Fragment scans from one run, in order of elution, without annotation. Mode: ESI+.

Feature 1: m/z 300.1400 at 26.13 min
productMz = [110.1431, 114.0978, 122.8623, 126.0260, 135.0930, 141.1227, 147.0549, 150.1168, 153.1945, 168.9613, 196.0470, 209.2000, 223.1872, 226.1896, 227.2178, 237.1909, 245.2485, 255.2096, 266.2552, 273.2196, 282.0331, 283.2194];
RelativeIntensity = [163, 56, 62, 67, 163, 90, 178, 55, 83, 172, 151, 82, 121, 307, 174, 109, 166, 112, 138, 93, 999, 978];

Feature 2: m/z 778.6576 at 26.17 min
productMz = [153.8472, 196.9270, 209.0116, 221.0483, 225.0054, 227.0227, 231.9550, 237.0430, 239.0592, 243.0180, 253.0376, 255.0534, 348.9087, 367.9872, 414.0417, 434.2767, 466.1298, 490.6958, 493.7183, 507.4532, 530.8773, 543.8612];
RelativeIntensity = [73, 63, 145, 836, 167, 104, 74, 999, 525, 112, 488, 207, 73, 74, 73, 67, 69, 96, 68, 96, 77, 73];

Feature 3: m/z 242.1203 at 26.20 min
productMz = [96.0359, 98.1277, 114.1152, 140.1375, 154.1295, 156.0862, 164.1311, 167.2007, 168.1769, 181.9848, 183.1453, 184.1794, 185.2256, 196.1191, 199.1518, 200.1979, 206.1966, 207.0014, 210.2461, 223.1942, 224.1252, 225.1674];
RelativeIntensity = [73, 225, 56, 93, 110, 63, 200, 64, 94, 999, 49, 85, 106, 191, 80, 328, 111, 53, 44, 111, 708, 380];

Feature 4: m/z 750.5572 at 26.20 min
productMz = [95.9485, 243.1042, 289.2766, 354.3236, 362.3088, 572.1192, 594.5327, 673.2217];
RelativeIntensity = [948, 759, 897, 999, 769, 914, 829, 866];

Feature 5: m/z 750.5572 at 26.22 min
productMz = [479.4387, 507.4203, 620.2897, 632.3121, 662.5098, 663.3130, 664.7914, 665.6066, 686.4614, 687.4561, 690.5647, 692.2280, 693.4340, 703.4998, 704.5095, 714.4213, 715.4512, 723.4351, 731.6207, 732.4920, 733.5689, 742.0062];
RelativeIntensity = [94, 134, 193, 88, 125, 192, 172, 233, 106, 216, 325, 220, 134, 90, 164, 171, 490, 142, 136, 999, 664, 141];

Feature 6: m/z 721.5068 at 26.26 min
productMz = [109.1008, 123.0418, 181.0836, 189.8816, 192.1881, 195.0997, 211.0943, 255.1204, 257.8074, 270.9842, 343.0549, 357.1464, 371.1637, 372.1646, 375.1561, 467.4112, 469.1963, 477.2975, 493.2515, 530.3704, 595.3366, 712.9118];
RelativeIntensity = [89, 125, 88, 63, 62, 82, 87, 101, 62, 68, 378, 60, 151, 99, 75, 62, 999, 60, 80, 75, 969, 62];

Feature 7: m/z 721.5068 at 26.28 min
productMz = [469.1945, 589.4879, 591.2515, 595.3169, 596.3795, 605.4846, 636.3122, 637.2485, 643.5641, 647.4195, 660.6691, 661.5256, 663.4415, 685.4162, 686.6613, 694.5963, 702.6729, 703.5292, 704.5644];
RelativeIntensity = [160, 68, 119, 999, 91, 42, 104, 70, 43, 40, 49, 308, 50, 84, 54, 57, 157, 326, 200];

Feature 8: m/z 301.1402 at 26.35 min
productMz = [99.1371, 105.9604, 123.1577, 137.0923, 139.1667, 151.1031, 169.1839, 188.9981, 196.0721, 197.1958, 213.1937, 220.8629, 231.2887, 233.1683, 240.2679, 241.2000, 245.0301, 255.1977, 257.1280, 259.0609, 283.3298, 284.3145];
RelativeIntensity = [93, 107, 47, 205, 85, 59, 165, 194, 113, 257, 78, 80, 96, 72, 511, 152, 545, 40, 102, 243, 999, 88];

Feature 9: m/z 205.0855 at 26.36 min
productMz = [104.0696, 105.0849, 148.9486, 162.9571, 177.1064, 187.1912];
RelativeIntensity = [132, 84, 999, 149, 96, 47];

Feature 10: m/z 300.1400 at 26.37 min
productMz = [106.0013, 110.0906, 111.0969, 114.0511, 128.1240, 144.9698, 174.1266, 176.0845, 183.0721, 212.2483, 225.0686, 239.9725, 241.1281, 242.1304, 245.2277, 254.1769, 258.1241, 265.0794, 266.0218, 282.2438, 283.2172, 300.1407];
RelativeIntensity = [133, 103, 78, 73, 107, 76, 157, 75, 250, 57, 87, 201, 316, 103, 192, 94, 63, 189, 100, 723, 789, 999];

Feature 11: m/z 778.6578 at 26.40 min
productMz = [731.4677, 743.4738, 760.7480, 761.5346];
RelativeIntensity = [57, 999, 109, 145];

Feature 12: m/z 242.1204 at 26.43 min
productMz = [110.0541, 112.0173, 137.1777, 153.1006, 155.0473, 156.0865, 168.9634, 179.1996, 181.0314, 182.0810, 183.0469, 184.1494, 195.1076, 196.1570, 200.0566, 206.2094, 207.2115, 208.2669, 210.1496, 214.0867, 224.0447, 225.1396];
RelativeIntensity = [77, 57, 126, 48, 59, 71, 365, 70, 247, 999, 263, 83, 67, 259, 367, 55, 171, 49, 77, 66, 846, 391];

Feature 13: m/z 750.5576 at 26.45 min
productMz = [320.2293, 508.5262, 544.4440, 620.4313, 624.0915, 662.4051, 663.3346, 665.3488, 688.0342, 690.4717, 691.5583, 692.3347, 694.4012, 708.8277, 714.6679, 715.5048, 721.1914, 721.9108, 732.4294, 733.5795, 741.6432, 750.5576];
RelativeIntensity = [47, 41, 52, 56, 69, 83, 119, 44, 47, 78, 71, 80, 46, 46, 94, 177, 54, 45, 479, 168, 60, 999];

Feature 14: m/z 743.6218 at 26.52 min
productMz = [180.9809, 193.0169, 196.9751, 209.0117, 211.0274, 221.0483, 225.0065, 227.0224, 235.0275, 237.0431, 239.0587, 243.0169, 253.0380, 255.0539, 271.0488];
RelativeIntensity = [42, 187, 43, 387, 92, 792, 195, 158, 42, 999, 656, 89, 503, 188, 174];

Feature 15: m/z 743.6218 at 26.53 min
productMz = [220.9700, 234.9901, 236.9441, 253.0139, 461.2194, 473.2224, 477.1454, 479.1075, 489.1804, 491.1852, 507.2191, 683.4363, 685.3708, 701.6177, 713.2908, 724.2985, 725.4616, 731.4332];
RelativeIntensity = [52, 59, 128, 68, 399, 887, 80, 140, 320, 341, 157, 126, 62, 84, 296, 112, 999, 134];

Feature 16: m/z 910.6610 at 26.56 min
productMz = [593.1035, 817.5400, 831.5374, 847.4520, 850.6838, 863.4932, 892.0515, 892.8220, 893.6429];
RelativeIntensity = [308, 412, 368, 696, 434, 999, 436, 976, 302];

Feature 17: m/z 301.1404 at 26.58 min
productMz = [102.0415, 108.0320, 109.0511, 153.1011, 163.0337, 165.2106, 171.1287, 181.1541, 197.0902, 210.1935, 215.1046, 217.0795, 229.0516, 240.1474, 241.0338, 242.1010, 245.1427, 258.9168, 266.1370, 273.1384, 283.1175, 284.0051];
RelativeIntensity = [99, 157, 139, 73, 85, 75, 105, 78, 163, 87, 89, 200, 69, 999, 151, 124, 242, 151, 197, 155, 391, 199];

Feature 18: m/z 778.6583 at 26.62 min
productMz = [173.7856, 187.0785, 193.0175, 196.1024, 209.0122, 221.0481, 225.0071, 227.0263, 237.0431, 239.0583, 253.0382, 255.0515, 271.0474, 352.3344, 365.6591, 413.3559, 461.2856, 491.3470, 507.4399, 582.9454, 628.0052, 657.7228];
RelativeIntensity = [68, 65, 76, 64, 160, 815, 132, 74, 999, 605, 415, 160, 161, 63, 67, 67, 71, 97, 106, 65, 68, 71];

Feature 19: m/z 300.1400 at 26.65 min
productMz = [116.0009, 128.0327, 156.0410, 167.9892, 199.0366, 211.1382, 216.0521, 237.0709, 238.0789, 239.0971, 240.2439, 244.9502, 254.3029, 255.1208, 258.2118, 264.2483, 268.3148, 269.8645, 282.2115, 283.1428];
RelativeIntensity = [43, 170, 44, 63, 180, 41, 60, 54, 52, 41, 168, 138, 99, 143, 42, 53, 43, 71, 999, 188];

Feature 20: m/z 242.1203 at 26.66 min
productMz = [98.0844, 109.0575, 110.0694, 130.0682, 154.0824, 168.1263, 169.0605, 182.0492, 183.0347, 184.0970, 196.1833, 197.1089, 199.0482, 200.1695, 205.2220, 207.1793, 214.1695, 223.0808, 224.0355, 225.2142];
RelativeIntensity = [72, 62, 45, 82, 60, 166, 205, 999, 171, 88, 250, 57, 92, 248, 55, 63, 96, 87, 724, 167];

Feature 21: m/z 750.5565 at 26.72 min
productMz = [371.1556, 453.2542, 477.3522, 602.8065, 610.3920, 620.2837, 663.5059, 664.8336, 665.5138, 675.5044, 676.5099, 687.5906, 690.3307, 691.2916, 692.4412, 704.3860, 714.8032, 715.6121, 731.7577, 732.5341, 733.4919, 741.6476];
RelativeIntensity = [98, 83, 85, 98, 93, 174, 402, 110, 122, 100, 85, 183, 324, 167, 452, 239, 107, 320, 170, 999, 475, 136];

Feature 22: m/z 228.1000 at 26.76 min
productMz = [100.0576, 115.0478, 137.9837, 147.1890, 154.1785, 164.0473, 167.0404, 168.1523, 169.0298, 170.0200, 171.1943, 182.0060, 184.0933, 186.0071, 187.0520, 192.1500, 193.1532, 200.0361, 209.1217, 210.1046, 211.1600, 221.9403];
RelativeIntensity = [52, 52, 100, 64, 68, 75, 64, 365, 599, 418, 86, 176, 158, 190, 266, 553, 264, 101, 121, 999, 829, 100];

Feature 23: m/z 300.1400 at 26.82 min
productMz = [74.0803, 86.0899, 127.0246, 168.1784, 177.0922, 178.0256, 181.1784, 192.9745, 199.0206, 201.9984, 211.2343, 221.1513, 236.1864, 239.9749, 241.1823, 244.1388, 245.1517, 259.8406, 264.2240, 268.3127, 282.1422, 283.3191];
RelativeIntensity = [112, 86, 129, 137, 88, 104, 87, 182, 164, 194, 141, 193, 79, 106, 219, 258, 579, 93, 198, 210, 999, 425];

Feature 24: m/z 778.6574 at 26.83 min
productMz = [133.0855, 164.9874, 186.8340, 193.0176, 209.0118, 221.0481, 225.0059, 237.0429, 239.0585, 243.0160, 253.0367, 255.0546, 271.0479, 319.7522, 329.1717, 339.4121, 359.7199, 379.1560, 405.7012, 581.4556, 617.7369, 674.4545];
RelativeIntensity = [66, 69, 65, 84, 252, 691, 122, 999, 676, 98, 502, 202, 204, 72, 81, 65, 64, 79, 76, 70, 85, 79];

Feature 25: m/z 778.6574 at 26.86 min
productMz = [731.4794, 743.5179, 760.7476, 761.5562];
RelativeIntensity = [56, 999, 119, 174];

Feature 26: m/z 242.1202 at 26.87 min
productMz = [95.9825, 98.0263, 106.0884, 109.1320, 123.0063, 154.0483, 168.1961, 169.0533, 171.1905, 182.1346, 183.1833, 184.1565, 196.1707, 197.1327, 198.2379, 200.0664, 200.9921, 206.2318, 207.1545, 209.9948, 224.1390, 225.0991];
RelativeIntensity = [78, 79, 51, 68, 60, 98, 75, 160, 52, 999, 330, 142, 215, 124, 60, 269, 66, 205, 103, 54, 833, 320];

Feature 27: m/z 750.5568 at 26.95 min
productMz = [506.3923, 558.3856, 581.1125, 626.6683, 629.4059, 650.4478, 663.5340, 664.5162, 665.4258, 676.3481, 687.7952, 690.4786, 691.7715, 692.6970, 694.6340, 704.6301, 706.7359, 714.5247, 715.5296, 732.4052, 733.4720, 742.2213];
RelativeIntensity = [87, 98, 114, 87, 91, 107, 271, 113, 99, 103, 117, 226, 176, 178, 84, 119, 109, 157, 241, 999, 619, 110];

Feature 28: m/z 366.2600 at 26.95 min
productMz = [99.0428, 101.0597, 130.9439, 241.1257, 250.0162, 304.2586, 306.2348, 342.9543, 348.2212, 348.3268, 349.3507];
RelativeIntensity = [278, 434, 346, 290, 383, 319, 287, 288, 999, 670, 314];

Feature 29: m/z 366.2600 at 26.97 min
productMz = [97.1010, 122.9948, 209.1127, 236.1571, 237.0944, 249.2224, 261.1708, 278.2652, 279.1241, 291.1467, 303.0604, 306.1586, 307.2529, 308.1373, 309.1788, 321.1890, 324.3533, 330.3567, 331.2845, 348.1717, 349.1690, 350.3046];
RelativeIntensity = [77, 98, 56, 98, 64, 58, 71, 60, 236, 53, 57, 337, 212, 161, 153, 130, 94, 113, 259, 999, 663, 54];

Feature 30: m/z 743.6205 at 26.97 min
productMz = [123.0413, 123.1171, 193.0170, 209.0118, 211.0271, 221.0482, 225.0071, 227.0229, 237.0430, 239.0586, 243.0172, 253.0380, 255.0544, 271.0486];
RelativeIntensity = [50, 47, 216, 359, 66, 778, 167, 151, 999, 588, 68, 498, 182, 179];

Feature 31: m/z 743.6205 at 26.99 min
productMz = [221.0100, 234.9818, 237.0095, 253.0275, 461.1868, 473.2622, 477.2532, 479.2418, 489.2598, 491.2822, 507.3755, 683.5845, 685.5602, 701.5197, 713.5238, 725.4592, 726.4446, 731.4306, 743.6206];
RelativeIntensity = [48, 46, 128, 51, 366, 693, 62, 153, 309, 270, 115, 138, 90, 149, 237, 999, 58, 118, 445];

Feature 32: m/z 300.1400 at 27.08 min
productMz = [99.9768, 111.0794, 114.0661, 127.0891, 155.0777, 168.8877, 182.1436, 212.1082, 214.0948, 222.0069, 223.0367, 225.9947, 232.0937, 237.0473, 241.0179, 248.2480, 254.0535, 264.1741, 265.1271, 282.0730, 283.1533, 284.3538];
RelativeIntensity = [93, 73, 284, 131, 194, 51, 49, 243, 59, 53, 120, 80, 96, 147, 59, 77, 216, 67, 634, 516, 999, 77];

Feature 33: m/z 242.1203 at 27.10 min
productMz = [88.0910, 98.1087, 111.0413, 142.1376, 181.0919, 182.0059, 182.9650, 184.0610, 195.1451, 196.2450, 197.0160, 200.1296, 206.2580, 224.1322, 225.1902];
RelativeIntensity = [75, 146, 41, 48, 44, 645, 243, 131, 85, 132, 43, 363, 44, 999, 283];

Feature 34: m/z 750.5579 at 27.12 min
productMz = [412.3638, 505.2621, 534.5542, 591.7238, 620.3621, 663.5045, 665.2538, 666.2192, 674.5070, 676.5512, 688.7412, 690.3593, 691.4200, 692.2925, 705.2924, 706.5648, 713.8961, 714.7866, 715.5835, 723.3461, 732.4152, 733.4386];
RelativeIntensity = [69, 118, 72, 74, 83, 249, 89, 75, 75, 68, 84, 291, 208, 166, 81, 144, 144, 179, 417, 90, 999, 428];

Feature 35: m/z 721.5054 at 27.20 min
productMz = [397.2025, 469.1661, 475.3393, 589.4073, 591.2359, 595.2250, 633.5388, 636.3078, 647.5576, 660.9075, 661.5584, 662.4659, 663.4014, 675.4173, 677.3380, 685.4861, 686.5073, 687.6495, 702.6638, 703.5695, 704.5133, 712.7439];
RelativeIntensity = [155, 201, 143, 141, 234, 999, 132, 216, 205, 220, 764, 164, 261, 212, 136, 250, 272, 154, 389, 878, 509, 178];

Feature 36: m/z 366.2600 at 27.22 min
productMz = [97.0758, 138.0373, 191.1207, 193.1238, 233.8981, 237.1618, 252.2081, 263.1111, 279.1514, 280.3516, 281.0947, 282.1577, 292.1491, 293.1581, 306.2188, 307.1160, 308.1836, 322.0381, 330.1768, 331.3032, 348.1324, 349.2567];
RelativeIntensity = [115, 51, 74, 52, 62, 65, 72, 50, 168, 78, 70, 73, 122, 66, 422, 150, 103, 59, 80, 176, 999, 658];

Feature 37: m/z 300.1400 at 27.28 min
productMz = [97.0413, 105.9687, 121.1193, 124.0135, 131.0151, 137.0076, 139.1679, 142.1751, 171.0373, 181.1817, 198.9344, 200.1758, 222.1131, 237.1372, 240.1593, 245.1160, 253.2020, 265.1053, 271.2884, 274.9402, 282.2899, 283.3090];
RelativeIntensity = [261, 55, 54, 167, 116, 142, 92, 54, 166, 127, 129, 145, 160, 135, 766, 902, 274, 380, 228, 266, 973, 999];

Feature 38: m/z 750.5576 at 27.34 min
productMz = [199.1013, 275.3133, 297.0229, 425.3375, 520.2837, 576.2570, 637.2487, 662.4003, 663.4366, 664.5428, 665.5137, 673.0535, 690.3170, 691.8013, 692.4723, 714.5394, 715.5258, 716.6625, 723.2131, 731.8411, 732.6843, 733.5820];
RelativeIntensity = [111, 111, 132, 107, 155, 112, 105, 180, 436, 184, 245, 128, 445, 256, 125, 175, 414, 110, 147, 237, 999, 405];

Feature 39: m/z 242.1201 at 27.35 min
productMz = [98.0812, 139.0275, 140.1757, 151.0859, 153.1600, 154.0460, 166.0924, 168.1041, 169.1010, 178.1605, 182.0427, 184.1406, 185.2323, 188.8494, 196.1575, 200.0396, 206.0937, 207.0926, 210.1676, 214.2660, 224.0772, 225.1591];
RelativeIntensity = [105, 68, 50, 59, 75, 60, 58, 50, 188, 62, 818, 122, 47, 44, 294, 344, 81, 170, 112, 64, 999, 424];

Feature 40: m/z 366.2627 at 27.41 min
productMz = [123.0935, 223.2528, 236.2262, 263.3214, 264.3239, 278.1609, 279.2824, 292.2340, 303.2422, 305.2034, 306.1915, 307.2895, 308.3586, 309.2028, 320.1635, 322.3173, 324.3074, 330.2850, 331.1891, 338.3802, 348.2961, 349.3101];
RelativeIntensity = [73, 61, 90, 48, 55, 116, 120, 64, 110, 60, 193, 100, 176, 140, 71, 97, 83, 71, 146, 81, 999, 506];

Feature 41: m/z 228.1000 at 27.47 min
productMz = [97.0182, 112.0989, 122.1502, 144.1550, 153.0954, 168.0956, 169.0648, 170.0473, 172.0415, 175.1162, 182.1226, 184.1698, 186.1679, 187.0692, 192.1785, 193.1335, 210.0674, 211.2448];
RelativeIntensity = [41, 47, 41, 121, 43, 222, 343, 513, 45, 112, 299, 57, 313, 157, 501, 348, 999, 472];

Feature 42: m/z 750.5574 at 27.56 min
productMz = [609.2811, 619.1414, 630.3171, 663.3008, 665.3514, 690.2896, 692.3940, 704.5894, 715.5428, 731.5579, 732.6112, 733.4738, 741.7537];
RelativeIntensity = [41, 43, 41, 108, 50, 91, 106, 41, 113, 55, 999, 157, 70];

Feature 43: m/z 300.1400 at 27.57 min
productMz = [122.9466, 147.0343, 152.1581, 159.8799, 168.1895, 169.0135, 170.0911, 186.0291, 194.1929, 199.9642, 213.8459, 214.9866, 219.0677, 222.2271, 225.9898, 240.0888, 245.0315, 254.1198, 257.9923, 265.1665, 282.3121, 283.1728];
RelativeIntensity = [75, 95, 156, 79, 110, 80, 116, 155, 93, 187, 93, 180, 84, 180, 74, 308, 143, 143, 156, 339, 558, 999];

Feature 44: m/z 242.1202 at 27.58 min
productMz = [95.0736, 98.0708, 123.0878, 154.1524, 156.1639, 164.1878, 169.1298, 177.2289, 178.1413, 181.9746, 183.0074, 184.0626, 196.1827, 199.9923, 205.1334, 206.2049, 209.1503, 214.1065, 224.1032, 225.1706];
RelativeIntensity = [42, 164, 45, 42, 57, 53, 308, 50, 40, 999, 319, 145, 146, 180, 51, 100, 40, 51, 972, 206];

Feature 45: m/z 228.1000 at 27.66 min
productMz = [108.9248, 110.1403, 111.0987, 152.1438, 168.0502, 169.0953, 170.1255, 175.0782, 184.1232, 187.0633, 188.0098, 192.1543, 193.2439, 196.1629, 198.0720, 199.1957, 200.0810, 210.2474, 211.2516, 224.1879];
RelativeIntensity = [57, 107, 76, 49, 273, 230, 230, 77, 83, 115, 41, 387, 74, 45, 45, 46, 62, 999, 812, 41];

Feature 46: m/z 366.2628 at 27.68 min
productMz = [109.1013, 111.1175, 113.0599, 137.0996, 284.2933, 348.2175, 348.3266];
RelativeIntensity = [681, 385, 388, 335, 862, 999, 898];

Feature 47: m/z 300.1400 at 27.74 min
productMz = [111.0931, 123.0263, 132.1095, 139.1207, 151.8177, 155.9609, 212.2556, 226.2046, 240.1823, 241.0518, 241.7594, 254.0939, 255.3027, 264.1528, 265.1038, 282.3075, 283.2326];
RelativeIntensity = [158, 129, 90, 146, 80, 63, 244, 59, 341, 260, 155, 93, 124, 110, 291, 999, 739];

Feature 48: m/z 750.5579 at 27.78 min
productMz = [222.1869, 380.2585, 607.2493, 625.3422, 629.8742, 663.4016, 664.5806, 665.4171, 668.3240, 675.6645, 682.6845, 687.5262, 690.4038, 691.4420, 692.4504, 704.0690, 713.8019, 714.9316, 715.7582, 723.7079, 732.5049, 733.4394];
RelativeIntensity = [46, 45, 46, 45, 72, 176, 72, 68, 71, 67, 47, 64, 249, 71, 131, 53, 61, 107, 85, 54, 999, 148];

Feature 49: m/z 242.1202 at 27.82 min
productMz = [98.0005, 124.0876, 128.1530, 130.1305, 142.0625, 149.1036, 164.1617, 168.1468, 169.1465, 179.1972, 181.9828, 183.0096, 184.1341, 185.1078, 196.1382, 197.1092, 200.1379, 206.2180, 207.1822, 218.2744, 224.0707, 225.1068];
RelativeIntensity = [154, 58, 92, 56, 71, 80, 71, 98, 314, 80, 870, 224, 118, 83, 164, 97, 217, 126, 115, 59, 999, 582];

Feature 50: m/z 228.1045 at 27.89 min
productMz = [83.9295, 88.1239, 99.9785, 109.1272, 110.0551, 140.1352, 156.1910, 168.0509, 169.0467, 170.1147, 172.1528, 181.1505, 182.1574, 185.9441, 186.9871, 192.1694, 193.1825, 194.0763, 195.9803, 200.0076, 210.0292, 211.0805];
RelativeIntensity = [126, 70, 109, 159, 69, 75, 62, 371, 556, 332, 61, 70, 325, 338, 308, 494, 135, 86, 80, 109, 999, 781];

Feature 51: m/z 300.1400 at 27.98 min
productMz = [95.0771, 111.1470, 113.0844, 114.0830, 154.0396, 168.0720, 168.9591, 192.0142, 224.2649, 226.1745, 228.0426, 239.2163, 240.2482, 243.1750, 248.2102, 254.0804, 256.0057, 258.2568, 265.2981, 266.1689, 282.1913, 283.2104];
RelativeIntensity = [227, 108, 200, 835, 211, 174, 197, 196, 165, 242, 189, 440, 236, 199, 111, 280, 245, 333, 249, 141, 999, 929];

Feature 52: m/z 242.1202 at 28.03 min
productMz = [98.0933, 110.0239, 111.0741, 124.0456, 139.0582, 156.1776, 169.0907, 180.2288, 182.0302, 183.1106, 184.0149, 196.1637, 199.9295, 206.1724, 207.1380, 208.0877, 214.0597, 224.0593, 225.0667];
RelativeIntensity = [97, 75, 46, 45, 47, 55, 182, 61, 641, 141, 233, 165, 247, 142, 68, 83, 85, 999, 228];

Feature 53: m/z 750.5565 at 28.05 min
productMz = [235.1266, 239.1075, 251.0813, 338.6887, 412.2095, 560.2879, 602.2227, 603.6280, 620.3718, 648.3192, 663.4360, 665.1021, 676.1906, 689.4409, 690.4195, 692.3610, 714.5469, 715.4615, 731.9868, 732.7347, 733.5361, 750.5595];
RelativeIntensity = [42, 47, 44, 76, 47, 45, 49, 58, 49, 60, 128, 142, 105, 45, 104, 193, 102, 83, 152, 486, 281, 999];

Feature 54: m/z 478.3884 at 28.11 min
productMz = [241.1428, 255.1985, 297.2336, 343.1651, 347.2804, 348.3148, 349.2393, 357.2214, 391.2644, 392.4751, 393.2379, 404.4071, 405.2877, 418.3182, 419.2293, 420.2965, 421.1834, 437.1280, 442.3487, 443.3215, 460.3261, 461.2453];
RelativeIntensity = [125, 78, 186, 199, 212, 74, 258, 88, 167, 70, 110, 116, 127, 272, 254, 155, 101, 89, 113, 138, 999, 671];

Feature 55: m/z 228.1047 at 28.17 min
productMz = [112.0565, 114.1132, 134.1279, 139.0000, 140.0864, 141.9124, 149.8475, 156.9981, 166.1699, 167.9537, 169.0079, 170.1179, 172.1611, 175.1563, 182.2292, 186.0670, 186.9609, 192.1864, 200.2308, 205.0181, 210.1532, 211.1774];
RelativeIntensity = [61, 163, 57, 85, 190, 62, 51, 63, 75, 389, 543, 686, 54, 150, 200, 322, 375, 255, 121, 79, 999, 708];

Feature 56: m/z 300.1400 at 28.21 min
productMz = [114.1444, 138.1040, 144.9529, 148.9622, 152.0612, 156.0712, 166.0886, 181.9775, 212.2331, 226.8673, 239.9395, 250.1444, 253.0874, 254.2144, 255.0853, 264.2613, 268.0955, 272.0398, 272.7615, 280.9835, 282.1767, 283.0396];
RelativeIntensity = [538, 83, 91, 87, 112, 230, 235, 167, 409, 206, 312, 128, 248, 495, 69, 103, 90, 96, 73, 180, 722, 999];

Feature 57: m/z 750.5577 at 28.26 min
productMz = [504.3961, 521.1834, 530.0652, 577.6238, 607.4231, 614.5620, 648.7881, 662.4772, 663.4446, 665.3195, 672.4875, 673.6931, 690.4818, 692.4220, 705.6057, 714.5945, 715.5759, 723.7455, 731.5275, 732.5845, 733.4827, 741.8781];
RelativeIntensity = [109, 88, 123, 87, 133, 130, 93, 113, 248, 261, 239, 136, 397, 406, 140, 243, 110, 90, 166, 999, 631, 219];

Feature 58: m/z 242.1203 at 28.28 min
productMz = [85.1101, 98.0012, 109.0469, 123.0458, 127.0294, 136.0898, 169.1302, 182.0295, 183.1281, 184.0970, 196.2379, 200.0724, 206.2099, 207.1795, 214.0929, 224.0486, 225.0831];
RelativeIntensity = [69, 241, 53, 89, 59, 46, 478, 999, 174, 120, 110, 210, 73, 149, 83, 794, 244];

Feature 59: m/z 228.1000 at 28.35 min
productMz = [99.1377, 112.1385, 113.1245, 113.9086, 140.1810, 151.1871, 152.1306, 167.1161, 168.1334, 169.1577, 170.0619, 182.1439, 186.1159, 186.9594, 187.9471, 192.1597, 193.1001, 200.1138, 210.1171, 211.1716];
RelativeIntensity = [52, 45, 77, 90, 113, 54, 126, 111, 407, 393, 471, 213, 147, 318, 100, 321, 350, 64, 999, 431];

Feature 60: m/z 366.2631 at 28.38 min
productMz = [92.1007, 97.1011, 101.0825, 105.9611, 109.1011, 123.0795, 164.1075, 178.9890, 201.8660, 222.1480, 249.1464, 275.1852, 281.3444, 284.2980, 294.7508, 320.2933, 330.2072, 348.2196, 348.3217];
RelativeIntensity = [252, 377, 267, 266, 510, 452, 498, 299, 280, 334, 275, 293, 352, 531, 315, 486, 423, 999, 467];

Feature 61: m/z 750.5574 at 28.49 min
productMz = [357.0334, 372.1929, 426.2424, 488.8430, 520.2646, 560.4020, 614.3906, 653.0731, 662.7509, 663.7087, 665.0895, 674.4066, 690.3591, 691.2653, 692.3384, 702.2214, 714.7219, 715.6102, 731.5417, 732.6216, 733.5576, 741.3843];
RelativeIntensity = [107, 102, 103, 102, 113, 101, 167, 120, 226, 258, 473, 99, 644, 352, 231, 209, 500, 218, 130, 999, 583, 229];

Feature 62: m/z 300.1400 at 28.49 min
productMz = [73.0126, 98.0670, 101.0723, 114.0733, 136.9268, 143.8575, 155.0366, 160.1129, 165.1011, 171.0701, 185.9120, 192.1429, 202.1212, 212.1710, 240.1754, 241.0857, 245.2029, 258.1526, 265.2094, 272.1902, 282.1713, 283.2303];
RelativeIntensity = [106, 145, 134, 62, 65, 98, 95, 137, 163, 87, 210, 146, 86, 112, 349, 77, 171, 152, 83, 109, 813, 999];

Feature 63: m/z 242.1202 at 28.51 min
productMz = [74.1071, 87.9436, 98.1032, 106.0917, 136.0761, 137.0942, 151.0479, 165.0710, 166.1485, 168.1571, 169.0700, 172.1526, 174.0401, 181.0326, 182.0831, 183.1316, 200.1020, 206.1770, 207.0635, 224.1229, 225.1634];
RelativeIntensity = [107, 40, 225, 79, 45, 58, 48, 81, 62, 49, 175, 47, 54, 85, 999, 96, 192, 71, 47, 857, 357];

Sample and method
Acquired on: LTQ Velos ETD
This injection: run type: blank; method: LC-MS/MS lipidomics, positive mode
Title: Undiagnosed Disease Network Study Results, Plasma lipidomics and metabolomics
